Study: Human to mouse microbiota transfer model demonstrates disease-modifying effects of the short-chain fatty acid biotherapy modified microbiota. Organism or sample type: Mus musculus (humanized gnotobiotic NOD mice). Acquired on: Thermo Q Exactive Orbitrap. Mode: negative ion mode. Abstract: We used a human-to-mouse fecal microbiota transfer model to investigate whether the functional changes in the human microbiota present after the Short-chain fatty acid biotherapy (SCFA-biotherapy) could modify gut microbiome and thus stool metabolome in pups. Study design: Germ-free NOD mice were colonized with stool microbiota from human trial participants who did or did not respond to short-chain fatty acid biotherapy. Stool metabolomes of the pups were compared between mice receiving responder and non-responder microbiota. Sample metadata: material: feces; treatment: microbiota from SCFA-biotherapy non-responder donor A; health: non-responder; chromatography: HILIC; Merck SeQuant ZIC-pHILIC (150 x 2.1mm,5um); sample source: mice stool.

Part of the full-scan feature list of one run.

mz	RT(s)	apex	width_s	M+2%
378.1187	308	1.4e6	47	-
372.2144	308	7.0e5	19	-
480.3137	308	6.8e5	42	-
227.1399	308	4.3e5	15	-
299.1285	308	4.0e5	23	-
352.1393	308	4.0e5	10	-
549.2371	308	4.0e5	12	-
347.1359	309	2.5e6	17	-
459.3751	309	6.5e5	44	-
368.1342	309	4.4e5	26	-
374.1250	309	3.3e5	9	-
233.1028	309	3.1e5	15	-
384.1771	309	2.9e5	5	-
385.0920	309	2.8e5	13	-
256.0650	310	1.9e6	25	-
293.1508	310	1.4e6	26	-
375.1774	310	1.3e6	29	-
364.1038	310	5.7e5	26	-
640.1591	310	4.6e5	25	-
281.1402	310	4.6e5	9	-
390.1197	310	3.8e5	14	-
367.1028	311	1.0e6	25	-
329.0673	311	7.5e5	20	-
333.1468	311	7.1e5	7	-
184.0979	311	6.3e5	25	-
351.1081	311	5.7e5	26	-
265.1195	311	5.3e5	20	-
496.3095	311	3.9e5	11	-
472.2431	311	3.5e5	11	-
302.1482	311	3.3e5	37	-
313.1270	311	2.9e5	26	-
183.1025	311	2.6e5	5	-
286.1753	312	2.1e6	27	-
325.0931	312	1.5e6	59	-
304.1339	312	1.1e6	17	-
299.0562	312	9.9e5	65	-
339.0722	312	9.8e5	53	-
365.1363	312	9.0e5	25	-
376.1033	312	5.4e5	64	-
351.1564	312	4.8e5	21	-
